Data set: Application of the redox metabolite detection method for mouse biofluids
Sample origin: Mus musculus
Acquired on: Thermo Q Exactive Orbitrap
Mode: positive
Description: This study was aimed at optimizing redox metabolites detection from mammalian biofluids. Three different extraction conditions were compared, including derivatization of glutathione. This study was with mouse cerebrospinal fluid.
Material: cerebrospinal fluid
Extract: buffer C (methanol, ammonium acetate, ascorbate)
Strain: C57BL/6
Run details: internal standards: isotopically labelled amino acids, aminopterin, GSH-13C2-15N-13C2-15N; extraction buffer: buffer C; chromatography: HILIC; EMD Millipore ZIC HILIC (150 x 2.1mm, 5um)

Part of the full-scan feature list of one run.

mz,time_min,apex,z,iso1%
74.096,0.12,8.9e7,1,5
74.113,0.19,2.3e5,-,-
74.096,0.22,8.9e7,-,-
74.080,0.27,2.2e5,-,-
74.096,0.32,7.0e7,-,-
149.117,0.49,3.0e6,-,-
74.096,0.57,5.5e7,-,-
74.079,0.59,1.4e5,-,-
128.953,0.62,5.8e5,-,-
149.117,0.64,3.1e6,-,-
149.117,0.74,3.0e6,-,-
128.953,0.77,5.6e5,-,-
74.096,0.82,4.0e7,1,0
74.096,0.87,4.1e7,-,-
149.117,0.99,3.0e6,-,-
74.094,1.07,2.0e5,-,-
135.101,1.09,5.2e5,-,-
128.953,1.22,5.2e5,-,-
130.159,1.24,4.0e6,-,-
74.096,1.27,3.1e7,-,-
149.117,1.27,2.9e6,-,-
74.096,1.45,2.9e7,-,-
149.117,1.65,3.1e6,-,-
128.953,1.75,5.1e5,-,-
74.096,1.82,2.1e7,-,-
536.165,1.82,3.9e5,-,-
538.162,1.85,1.3e5,1,42
237.196,1.87,3.3e5,-,-
610.183,1.90,2.9e5,1,51
537.166,1.90,1.9e5,-,-
449.348,1.92,7.2e6,1,26
393.285,1.92,4.5e6,1,24
421.317,1.92,2.9e6,1,25
376.259,1.92,1.7e6,1,22
684.201,1.92,1.6e5,1,65
74.096,1.95,2.3e7,-,-
304.175,1.95,7.8e5,1,14
332.206,1.95,4.8e5,1,20
219.195,1.95,3.4e5,1,15
287.148,1.95,1.4e5,-,-
236.222,2.05,2.9e5,1,17
183.078,2.05,1.9e5,-,-
273.253,2.05,1.7e5,-,-
228.195,2.07,6.6e5,1,19
113.060,2.10,8.8e5,1,6
613.350,2.10,4.9e5,-,-
264.180,2.10,3.8e5,-,-
615.347,2.10,2.1e5,-,-
309.226,2.10,1.3e5,-,-
217.107,2.10,1.2e5,-,-
219.122,2.12,4.0e5,-,-
236.149,2.12,2.3e5,-,-
98.984,2.12,1.2e5,-,-
238.076,2.15,4.7e5,-,-
214.180,2.15,1.8e5,-,-
238.111,2.17,2.8e6,1,12
238.083,2.17,9.6e5,-,-
238.119,2.17,6.5e5,-,-
237.998,2.17,3.8e5,-,-
128.062,2.17,2.1e5,-,-
241.093,2.20,6.9e5,-,-
189.046,2.20,3.7e5,-,-
365.300,2.20,2.8e5,-,-
239.996,2.20,2.3e5,-,-
235.090,2.20,2.1e5,-,-
129.070,2.20,1.9e5,-,-
399.346,2.20,1.2e5,-,-
237.699,2.20,1.2e5,-,-
238.099,2.22,4.5e8,1,14
207.057,2.22,9.2e6,1,11
125.015,2.22,8.9e6,1,7
179.062,2.22,3.3e6,1,12
220.088,2.22,1.7e6,1,15
240.083,2.22,9.3e5,-,-
166.042,2.22,4.2e5,-,-
244.190,2.22,4.0e5,-,-
163.031,2.22,3.8e5,-,-
152.026,2.22,3.0e5,-,-
239.112,2.22,2.9e5,-,-
576.410,2.22,2.5e5,-,-
165.046,2.22,2.4e5,-,-
151.031,2.22,2.2e5,-,-
289.248,2.22,1.8e5,-,-
167.007,2.22,1.7e5,-,-
165.028,2.22,1.7e5,-,-
708.487,2.22,1.5e5,-,-
191.043,2.22,1.5e5,-,-
168.039,2.22,1.3e5,-,-
226.179,2.25,5.1e5,-,-
165.010,2.25,2.7e5,-,-
116.062,2.25,2.1e5,-,-
432.279,2.25,1.7e5,-,-
476.305,2.25,1.6e5,-,-
224.083,2.30,3.7e7,1,14
254.094,2.30,4.6e6,1,15
209.054,2.30,2.8e6,1,15
135.101,2.30,1.2e6,-,-
206.073,2.30,2.1e5,-,-
246.065,2.30,1.6e5,-,-
74.096,2.32,2.0e7,-,-
73.065,2.32,1.1e6,1,7
174.149,2.32,9.9e5,1,14
388.253,2.32,1.9e5,-,-
848.766,2.32,1.2e5,-,-
89.060,2.35,3.5e5,-,-
344.227,2.35,2.3e5,-,-
212.164,2.35,1.3e5,-,-
135.101,2.37,3.2e6,1,6
156.138,2.37,2.6e6,1,10
152.128,2.37,2.7e5,-,-
74.096,2.40,1.6e7,-,-
300.201,2.42,3.4e5,-,-
283.174,2.42,2.5e5,-,-
328.232,2.42,1.6e5,-,-
172.133,2.42,1.4e5,-,-
192.159,2.45,7.0e6,1,10
309.253,2.45,2.2e5,1,19
152.107,2.45,1.6e5,-,-
239.148,2.47,1.9e6,1,9
73.065,2.47,9.8e5,-,-
284.206,2.47,6.3e5,-,-
239.066,2.47,5.6e5,-,-
256.175,2.47,4.5e5,-,-
284.196,2.47,3.6e5,1,16
194.084,2.47,1.2e5,-,-
241.082,2.50,2.6e5,-,-
295.238,2.55,1.3e5,-,-
221.110,2.57,3.7e7,1,12
74.096,2.57,1.9e7,-,-
195.123,2.57,5.7e6,1,9
240.078,2.57,1.8e6,-,-
240.180,2.57,1.0e6,1,11
242.075,2.57,6.9e5,1,13
237.105,2.57,4.2e5,-,-
212.149,2.57,3.3e5,-,-
88.076,2.57,3.2e5,-,-
114.091,2.60,1.0e6,-,-
73.065,2.60,1.0e6,-,-
221.099,2.60,2.4e5,-,-
222.109,2.60,2.3e5,-,-
221.119,2.60,1.5e5,-,-
177.112,2.60,1.4e5,-,-
223.117,2.65,2.8e5,-,-
221.101,2.65,2.5e5,-,-
74.096,2.67,1.5e7,-,-
182.190,2.67,1.2e5,-,-
167.081,2.70,2.4e5,-,-
181.026,2.70,1.7e5,-,-
211.180,2.70,1.2e5,-,-
281.222,2.72,2.6e5,-,-
151.096,2.87,4.8e6,1,6
168.123,2.87,1.1e6,1,6
89.060,2.87,2.9e5,-,-
74.096,2.90,1.5e7,-,-
196.154,2.90,4.2e5,1,7
267.206,2.90,1.5e5,1,20
492.404,2.97,1.5e5,-,-
74.096,3.10,1.4e7,-,-
144.982,3.10,2.2e6,1,4
233.914,3.10,4.5e5,1,16
149.013,3.10,2.5e5,-,-
415.042,3.10,2.4e5,1,16
358.979,3.10,1.4e5,-,-
103.955,3.10,1.3e5,-,-
253.191,3.12,8.5e5,1,16
155.081,3.15,1.3e5,-,-
123.055,3.22,5.6e6,1,6
279.206,3.22,1.2e5,-,-
153.066,3.25,1.1e6,1,9
154.050,3.25,2.3e5,-,-
190.144,3.25,1.8e5,-,-
573.491,3.30,1.3e5,-,-
268.175,3.30,1.2e5,-,-
74.096,3.35,1.4e7,-,-
178.123,3.48,1.4e5,-,-
74.096,3.53,8.4e6,-,-
239.175,3.58,2.1e6,1,14
121.040,3.58,5.9e5,1,6
139.050,3.58,4.7e5,1,7
74.098,3.58,1.2e5,-,-
74.096,3.60,1.1e7,-,-
271.074,3.60,1.5e5,1,13
185.092,3.70,2.7e5,-,-
154.061,3.70,2.7e5,-,-
286.103,3.70,1.9e5,-,-
74.096,3.73,1.2e7,-,-
113.071,3.83,1.4e5,-,-
131.034,3.85,1.3e5,-,-
118.123,3.93,2.4e5,-,-
257.076,3.93,1.3e5,-,-
150.112,3.95,5.1e5,1,8
74.096,4.16,8.9e6,-,-
268.104,4.16,1.7e5,-,-
281.185,4.16,1.4e5,-,-
191.067,4.16,1.3e5,-,-
180.087,4.23,4.9e5,1,7
234.982,4.26,1.3e5,-,-
220.118,4.36,2.5e6,1,10
162.998,4.36,2.2e5,-,-
242.099,4.38,1.6e5,-,-
267.008,4.38,1.6e5,-,-
139.050,4.43,1.4e5,-,-
74.096,4.48,8.0e6,-,-
157.170,4.48,2.3e5,-,-
289.055,4.51,1.0e6,1,13
334.113,4.51,9.0e5,1,16
297.180,4.61,3.6e5,1,19
210.133,4.61,1.3e5,-,-
114.066,4.73,5.4e6,1,4
166.086,4.73,1.4e6,-,-
129.105,4.73,8.7e5,-,-
227.125,4.73,2.8e5,-,-
166.086,4.83,2.0e6,-,-
193.083,4.88,1.9e5,-,-
120.081,4.91,1.4e6,1,8
175.110,4.91,2.4e5,-,-
74.096,4.93,6.2e6,-,-
176.113,4.93,3.2e6,-,-
166.086,4.93,2.3e6,1,10
129.105,4.93,1.7e6,-,-
158.117,4.96,3.9e5,1,9
128.101,4.96,1.3e5,-,-
241.154,4.96,1.2e5,-,-
137.046,5.06,5.5e5,-,-
135.102,5.06,4.5e5,-,-
74.096,5.09,7.0e6,-,-
137.046,5.19,8.4e5,1,6
436.342,5.29,3.3e5,-,-
149.117,5.31,3.3e6,-,-
407.269,5.31,3.0e5,-,-
112.050,5.31,2.1e5,-,-
159.028,5.31,1.5e5,-,-
139.119,5.39,5.2e5,-,-
135.102,5.41,4.0e5,-,-
132.102,5.44,3.0e5,-,-
188.128,5.49,2.2e5,1,14
139.119,5.56,1.2e6,-,-
144.102,5.56,5.0e5,1,7
86.096,5.61,1.2e5,-,-
132.102,5.66,4.6e5,1,7
149.117,5.69,3.3e6,-,-
135.102,5.69,4.1e5,-,-
128.953,5.69,2.4e5,-,-
151.144,5.76,1.3e5,-,-
149.117,5.79,3.3e6,-,-
76.076,5.79,4.3e5,-,-
204.123,5.87,9.5e5,1,10
139.119,5.94,1.1e6,-,-
118.086,5.97,8.7e5,-,-
106.086,5.97,2.0e5,-,-
221.110,5.99,3.0e5,1,16
130.159,6.04,3.6e6,1,9
74.096,6.07,4.6e6,-,-
139.119,6.07,1.3e6,-,-
118.086,6.07,1.2e6,1,6
92.110,6.07,2.2e5,-,-
74.096,6.14,3.9e6,-,-
150.058,6.22,6.4e5,-,-
174.998,6.24,2.4e5,-,-
214.032,6.27,2.9e5,-,-
165.051,6.29,2.8e5,-,-
181.028,6.29,1.5e5,-,-
134.118,6.29,1.3e5,-,-
219.097,6.34,1.7e5,-,-
211.069,6.37,7.7e5,-,-
133.032,6.37,3.3e5,-,-
312.120,6.37,2.8e5,-,-
156.072,6.39,3.2e6,-,-
189.087,6.39,2.4e6,1,8
150.058,6.39,1.7e6,1,6
188.071,6.39,1.3e6,1,12
205.097,6.39,1.2e6,1,11
130.050,6.39,1.1e6,1,5
138.049,6.39,1.1e6,-,-
172.060,6.39,4.2e5,-,-
234.144,6.39,1.8e5,-,-
155.069,6.39,1.7e5,-,-
158.068,6.39,1.6e5,-,-
164.092,6.39,1.4e5,-,-
194.048,6.44,1.3e5,-,-
170.970,6.47,8.0e5,-,-
318.950,6.47,2.3e5,-,-
74.096,6.49,5.9e6,-,-
139.050,6.49,5.8e5,1,7
244.092,6.49,2.4e5,1,11
112.051,6.49,2.2e5,-,-
138.055,6.49,1.7e5,-,-
185.165,6.62,2.1e5,-,-
74.096,6.64,4.4e6,-,-
245.160,6.67,1.3e5,-,-
229.154,6.75,3.4e5,1,11
224.113,6.75,2.1e5,-,-
194.048,6.77,1.3e5,-,-
74.096,6.80,5.1e6,-,-
174.998,6.80,7.9e5,1,6
451.007,6.80,4.0e5,1,13
282.119,6.82,2.6e5,-,-
204.087,6.82,1.9e5,-,-
203.139,6.97,1.8e5,-,-
257.074,6.97,1.6e5,-,-
244.079,6.97,1.2e5,-,-
149.117,7.02,3.6e6,-,-
129.102,7.02,1.2e5,-,-
120.065,7.05,1.6e5,-,-
456.162,7.07,1.3e5,1,26
170.092,7.10,1.1e6,1,8
118.086,7.10,4.9e5,1,6
77.091,7.10,1.8e5,-,-
124.100,7.12,8.0e5,-,-
128.953,7.20,1.8e5,-,-
113.107,7.25,2.8e5,1,8
90.091,7.25,1.5e5,-,-
263.076,7.32,3.3e5,1,14
221.110,7.32,3.1e5,1,19
118.123,7.35,1.8e6,1,7
238.099,7.35,4.3e5,1,18
111.092,7.35,1.9e5,-,-
115.123,7.35,1.2e5,-,-
74.096,7.37,6.4e6,-,-
230.027,7.37,1.6e6,1,7
130.159,7.37,1.4e6,-,-
190.034,7.37,8.2e5,-,-
208.045,7.37,6.5e5,1,7
116.071,7.37,2.8e5,-,-
144.029,7.37,2.8e5,-,-
75.076,7.37,2.3e5,-,-
252.009,7.37,2.0e5,-,-
122.084,7.40,6.5e6,-,-
225.071,7.40,9.5e5,1,8
253.103,7.40,4.9e5,1,10
121.081,7.40,2.4e5,-,-
246.001,7.40,1.4e5,-,-
182.081,7.50,1.3e6,1,9
123.044,7.50,1.2e5,-,-
422.195,7.50,1.2e5,1,18
130.068,7.50,1.2e5,-,-
192.108,7.52,2.0e6,-,-
170.092,7.52,8.5e5,-,-
174.085,7.52,4.4e5,-,-
145.099,7.52,4.0e5,-,-
165.055,7.52,3.4e5,1,12
136.076,7.52,2.8e5,1,12
236.014,7.52,2.3e5,-,-
189.123,7.52,1.7e5,-,-
191.105,7.52,1.3e5,-,-
241.154,7.63,1.4e5,-,-
74.096,7.73,4.9e6,-,-
122.081,7.75,3.5e5,-,-
146.081,7.75,1.7e5,-,-
162.112,7.78,1.6e6,-,-
229.154,7.80,1.2e5,-,-
161.092,7.83,1.8e5,-,-
74.096,7.88,6.7e6,-,-
209.003,7.88,7.3e5,1,6
395.017,7.88,2.7e5,-,-
162.112,7.95,5.1e6,1,8
131.162,7.95,1.4e5,-,-
423.012,7.95,1.3e5,-,-
203.066,8.00,3.9e5,1,8
146.118,8.00,1.2e5,-,-
354.083,8.03,2.0e5,-,-
185.056,8.03,1.3e5,-,-
175.108,8.05,1.5e6,1,9
130.159,8.05,1.5e6,-,-
171.113,8.05,5.9e5,-,-
190.107,8.05,4.9e5,-,-
194.085,8.05,3.0e5,-,-
160.133,8.05,2.8e5,-,-
284.196,8.05,2.7e5,1,16
172.067,8.05,2.5e5,-,-
214.091,8.05,2.2e5,-,-
166.053,8.05,2.1e5,-,-
339.264,8.05,2.0e5,1,19
338.050,8.05,1.6e5,-,-
279.118,8.08,1.6e5,-,-
713.066,8.10,2.3e5,-,-
340.047,8.10,1.5e5,-,-
711.069,8.13,1.9e5,-,-
715.063,8.13,1.8e5,-,-
212.095,8.15,4.9e6,1,8
237.108,8.15,8.5e5,1,9
210.061,8.15,2.4e5,-,-
202.035,8.15,2.0e5,-,-
258.044,8.15,1.3e5,-,-
74.096,8.18,8.0e6,-,-
239.139,8.18,4.1e5,-,-
365.174,8.18,3.0e5,1,25
255.118,8.18,2.1e5,-,-
203.139,8.18,2.1e5,-,-
236.998,8.20,1.4e5,-,-
189.985,8.23,1.4e5,-,-
194.117,8.30,5.5e5,-,-
205.068,8.33,8.6e5,1,7
277.089,8.33,3.2e5,1,10
276.144,8.33,1.9e5,-,-
74.096,8.38,5.8e6,-,-
248.113,8.55,1.5e5,-,-
214.032,8.58,1.5e6,1,7
263.073,8.58,8.1e5,1,10
149.117,8.60,3.1e6,-,-
